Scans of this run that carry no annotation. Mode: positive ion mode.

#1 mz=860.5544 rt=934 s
{"data": [[537.494, 100], [532.217, 89], [470.220, 67], [493.185, 65], [494.022, 64], [686.288, 64], [344.848, 63], [561.239, 63], [341.104, 59], [404.187, 59], [401.159, 58], [398.198, 57], [360.105, 54], [429.226, 54], [653.844, 54], [351.069, 53], [351.205, 53], [378.270, 53], [479.265, 53], [505.267, 53], [547.216, 52], [451.036, 51]]}

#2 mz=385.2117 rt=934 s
{"data": [[367.214, 100], [105.061, 74], [351.260, 68], [342.154, 40], [383.144, 39], [350.047, 34], [383.298, 33], [315.221, 32], [269.087, 29], [349.200, 28], [117.056, 26], [333.239, 25], [331.173, 24], [352.266, 24], [267.081, 24], [119.075, 23], [310.144, 23], [259.110, 22], [262.124, 22], [261.090, 22], [261.183, 21], [368.127, 21]]}

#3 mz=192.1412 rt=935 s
{"data": [[119.049, 100], [91.052, 52], [120.053, 10], [100.074, 9], [118.066, 4]]}

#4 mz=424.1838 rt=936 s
{"data": [[424.186, 100], [272.116, 15], [290.129, 9], [274.138, 4], [406.177, 3], [273.114, 3], [262.128, 3], [371.224, 2], [275.135, 2], [283.167, 2], [268.087, 2], [422.234, 2], [293.118, 2], [261.133, 2], [300.149, 2], [408.165, 2], [263.142, 2], [320.123, 2], [381.102, 1], [116.052, 1], [379.090, 1], [282.154, 1]]}

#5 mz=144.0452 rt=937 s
{"data": [[113.029, 100], [112.012, 42], [117.070, 34], [82.033, 21], [102.045, 19]]}

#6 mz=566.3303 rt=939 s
{"data": [[566.325, 100], [564.304, 18], [289.127, 6], [322.145, 6], [538.333, 5], [549.258, 5], [550.291, 5], [547.181, 4], [341.134, 4], [317.133, 4], [121.093, 4], [404.205, 3], [323.136, 3], [419.176, 3], [399.135, 3], [454.196, 3], [329.096, 3], [310.103, 3], [309.079, 3], [364.157, 3], [416.095, 3], [469.241, 3]]}

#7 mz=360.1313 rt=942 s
{"data": [[316.099, 100], [314.123, 43], [315.142, 33], [343.115, 17], [270.092, 15], [344.108, 11], [288.103, 8], [140.046, 8], [269.093, 8], [130.063, 8], [317.096, 7], [91.053, 6], [103.049, 6], [274.139, 6], [295.211, 5], [105.076, 5], [306.100, 5], [185.081, 5], [106.032, 5], [331.215, 5], [285.105, 5], [94.062, 5]]}

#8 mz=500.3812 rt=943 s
{"data": [[483.346, 100], [117.088, 98], [291.212, 34], [498.194, 31], [498.322, 27], [309.213, 26], [380.004, 24], [465.279, 24], [375.109, 23], [333.068, 22], [357.156, 22], [367.127, 21], [316.139, 20], [365.291, 19], [105.072, 19], [109.069, 19], [456.228, 19], [115.053, 19], [269.085, 18], [99.113, 18], [130.076, 18], [276.040, 18]]}

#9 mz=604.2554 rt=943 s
{"data": [[604.259, 100], [351.092, 14], [331.151, 11], [460.111, 10], [261.058, 10], [120.078, 9], [330.103, 9], [323.148, 9], [413.299, 9], [391.170, 9], [301.125, 8], [414.139, 8], [333.191, 8], [546.320, 8], [288.284, 8], [289.297, 8], [292.122, 8], [483.165, 8], [297.155, 8], [362.137, 8], [569.225, 8], [469.147, 8]]}

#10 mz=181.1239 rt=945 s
{"data": [[107.082, 100], [135.106, 53], [109.069, 47], [105.069, 42], [121.103, 33], [118.070, 32], [91.048, 29], [103.065, 25], [111.061, 23], [97.060, 22], [95.063, 20], [94.068, 18], [108.088, 18], [111.137, 18], [112.047, 17], [113.074, 17], [93.063, 16], [106.067, 16], [146.111, 15], [120.049, 15], [117.091, 14], [125.052, 12]]}

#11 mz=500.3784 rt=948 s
{"data": [[483.351, 100], [117.084, 84], [291.220, 41], [498.368, 35], [115.072, 28], [498.236, 28], [482.166, 26], [309.230, 26], [481.163, 24], [331.115, 23], [344.115, 23], [463.109, 23], [289.112, 21], [395.170, 21], [119.084, 20], [306.111, 18], [273.105, 18], [438.191, 18], [288.108, 18], [175.130, 17], [339.125, 17], [468.203, 15]]}

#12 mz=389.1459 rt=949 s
{"data": [[330.114, 100], [387.342, 55], [331.115, 43], [144.082, 12], [98.093, 11], [371.185, 11], [117.064, 9], [312.097, 8], [101.057, 8], [335.232, 7], [105.064, 6], [283.112, 6], [386.341, 6], [130.067, 6], [115.058, 6], [291.118, 6], [373.231, 6], [99.096, 6], [370.190, 5], [116.061, 5], [357.107, 5], [145.101, 5]]}

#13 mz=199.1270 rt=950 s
{"data": [[128.061, 100], [115.052, 73], [121.077, 68], [107.060, 45], [139.086, 30], [199.126, 26], [129.064, 23], [116.057, 22], [91.053, 21], [122.085, 18], [102.043, 17], [108.069, 17], [117.060, 16], [105.065, 12], [155.062, 12], [126.045, 11], [103.051, 9], [104.052, 9], [94.062, 8], [95.066, 7], [143.068, 7], [93.044, 7]]}

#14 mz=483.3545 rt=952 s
{"data": [[313.273, 100], [314.275, 100], [481.184, 91], [91.055, 79], [105.032, 70], [297.058, 61], [117.089, 60], [317.109, 55], [103.067, 54], [349.125, 54], [336.142, 53], [322.186, 50], [464.201, 50], [348.106, 48], [338.127, 46], [436.164, 46], [284.068, 45], [107.105, 45], [387.208, 45], [182.872, 43], [350.104, 42], [355.151, 42]]}

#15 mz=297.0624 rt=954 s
{"data": [[121.060, 100], [161.059, 57], [256.127, 44], [103.050, 41], [270.092, 41], [104.064, 39], [295.215, 35], [282.039, 33], [115.055, 30], [280.109, 30], [250.069, 29], [267.021, 28], [140.055, 28], [132.048, 26], [147.020, 25], [171.025, 23], [162.062, 23], [106.037, 22], [122.067, 22], [154.061, 22], [257.127, 22], [271.174, 22]]}

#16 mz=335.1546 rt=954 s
{"data": [[287.079, 100], [244.098, 45], [278.115, 45], [306.093, 38], [333.100, 36], [305.083, 36], [171.077, 33], [103.054, 31], [301.105, 30], [273.189, 25], [131.061, 22], [289.095, 22], [276.089, 21], [287.190, 21], [258.074, 20], [281.050, 19], [288.043, 18], [170.080, 18], [320.037, 16], [117.056, 15], [145.095, 15], [91.049, 15]]}

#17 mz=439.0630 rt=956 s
{"data": [[439.068, 100], [437.166, 22], [421.225, 18], [313.224, 16], [325.208, 15], [279.204, 15], [129.061, 15], [393.166, 15], [391.050, 14], [358.089, 14], [395.204, 13], [292.104, 12], [297.209, 12], [309.159, 12], [341.215, 12], [377.114, 12], [343.219, 11], [349.212, 11], [267.172, 11], [346.080, 10], [297.069, 10], [317.196, 10]]}

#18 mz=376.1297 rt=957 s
{"data": [[330.124, 100], [376.131, 56], [331.128, 17], [167.062, 10], [357.209, 10], [140.047, 4], [374.170, 4], [339.209, 3]]}

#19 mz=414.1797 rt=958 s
{"data": [[271.123, 100], [130.070, 48], [272.129, 37], [396.322, 34], [105.066, 23], [256.097, 21], [270.131, 18], [107.079, 14], [395.189, 12], [131.070, 12], [119.086, 10], [412.213, 10], [269.115, 9], [286.162, 9], [285.118, 9], [279.038, 8], [108.037, 8], [414.184, 8], [253.217, 7], [356.191, 7], [397.159, 7], [257.109, 7]]}

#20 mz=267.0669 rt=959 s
{"data": [[105.032, 100], [131.048, 82], [103.050, 62], [163.064, 35], [116.062, 33], [159.081, 30], [149.105, 28], [106.032, 27], [122.012, 27], [133.048, 27], [187.020, 25], [102.038, 24], [115.058, 24], [148.999, 24], [91.050, 23], [127.048, 23], [130.066, 23], [136.070, 23], [123.074, 23], [132.034, 22], [89.035, 22], [100.068, 22]]}

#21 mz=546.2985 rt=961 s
{"data": [[546.301, 100], [276.100, 15], [300.099, 3], [301.108, 2], [531.282, 2], [293.095, 2], [302.126, 2], [356.167, 2], [277.123, 2], [502.265, 2], [278.118, 2], [544.315, 1], [431.168, 1], [516.258, 1], [543.103, 1], [497.211, 1], [544.437, 1], [321.170, 1], [384.183, 1], [263.092, 1], [105.031, 1], [432.189, 1]]}

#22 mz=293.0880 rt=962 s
{"data": [[293.086, 100], [109.080, 85], [197.115, 82], [279.078, 76], [275.114, 73], [291.111, 73], [259.176, 68], [96.077, 67], [121.062, 67], [95.091, 65], [115.054, 65], [103.077, 64], [97.082, 62], [154.064, 62], [254.101, 62], [136.006, 56], [275.194, 56], [111.034, 55], [130.056, 55], [277.026, 55], [276.112, 52], [291.292, 52]]}

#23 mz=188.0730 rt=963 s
{"data": [[102.044, 100], [115.053, 72], [116.056, 42], [129.050, 37], [117.070, 34], [100.032, 25], [101.032, 19], [143.124, 19], [128.034, 15], [142.038, 8], [116.131, 4]]}

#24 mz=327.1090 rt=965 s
{"data": [[325.197, 100], [311.106, 82], [91.049, 72], [119.045, 64], [299.185, 64], [309.104, 55], [194.095, 51], [105.071, 48], [109.100, 47], [157.095, 47], [110.077, 44], [102.014, 42], [271.060, 41], [122.062, 40], [310.282, 40], [101.043, 39], [111.030, 39], [123.041, 39], [155.095, 39], [296.101, 39], [287.053, 38], [291.206, 38]]}

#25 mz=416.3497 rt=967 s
{"data": [[416.354, 100], [414.333, 26], [105.068, 5], [302.107, 4], [398.322, 3], [273.220, 3], [91.048, 3], [256.212, 2], [145.092, 2], [399.212, 2], [135.110, 2], [161.137, 2], [398.152, 2], [414.200, 2], [104.067, 2], [130.058, 2], [108.083, 2], [316.097, 2], [400.332, 2], [271.144, 1], [366.159, 1], [107.076, 1]]}

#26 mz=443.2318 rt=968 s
{"data": [[399.163, 100], [425.273, 54], [423.241, 43], [298.172, 41], [441.262, 37], [400.170, 29], [424.260, 27], [426.254, 24], [313.093, 24], [112.087, 20], [407.241, 16], [426.170, 15], [287.103, 14], [261.118, 14], [200.065, 14], [323.172, 14], [346.130, 14], [383.239, 14], [395.303, 14], [402.103, 13], [364.232, 12], [380.323, 12]]}

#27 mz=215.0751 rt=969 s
{"data": [[129.035, 100], [101.034, 48], [115.050, 31], [128.060, 30], [130.037, 24], [116.058, 20], [90.043, 17], [114.048, 14], [156.054, 12], [127.048, 12], [170.073, 10], [144.075, 10], [140.047, 10], [119.039, 10], [98.008, 8], [104.069, 7], [121.069, 7], [110.000, 7], [186.085, 7], [107.042, 7], [117.056, 7], [91.052, 7]]}

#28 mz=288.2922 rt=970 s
{"data": [[288.290, 100], [268.266, 17], [269.268, 7], [286.276, 7], [270.279, 3], [121.075, 1], [115.053, 1], [122.081, 1], [271.101, 1], [107.097, 1], [257.066, 1], [273.174, 1], [102.081, 1], [105.070, 1], [151.075, 1], [167.064, 1], [256.120, 1], [286.117, 1], [123.109, 1], [93.068, 1], [161.069, 1], [85.097, 1]]}

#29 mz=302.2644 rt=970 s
{"data": [[283.055, 100], [102.055, 84], [284.060, 41], [302.263, 32], [130.065, 25], [271.103, 23], [300.128, 22], [267.012, 18], [116.066, 16], [269.023, 16], [288.052, 15], [105.066, 14], [144.041, 14], [243.058, 14], [278.094, 14], [136.015, 13], [113.054, 12], [117.086, 12], [298.062, 12], [115.073, 12], [107.046, 11], [156.088, 11]]}

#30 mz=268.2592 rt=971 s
{"data": [[115.055, 100], [147.084, 69], [108.095, 68], [103.048, 55], [249.152, 51], [251.169, 50], [117.088, 48], [112.089, 46], [111.062, 45], [123.049, 44], [133.073, 44], [109.050, 41], [130.152, 38], [104.050, 36], [120.067, 36], [178.067, 33], [96.057, 31], [98.983, 29], [154.056, 27], [251.086, 24], [99.990, 20], [118.089, 16]]}

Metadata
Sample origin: Bacteria (unidentified marine isolate)
Mass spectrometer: micrOTOF-Q II
This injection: insecticidal activity class: C; extract: ethyl acetate; method: C18 reverse phase, ESI positive, micrOTOF-Q II; material: bacterial culture extract; medium: A1 liquid medium
Dataset: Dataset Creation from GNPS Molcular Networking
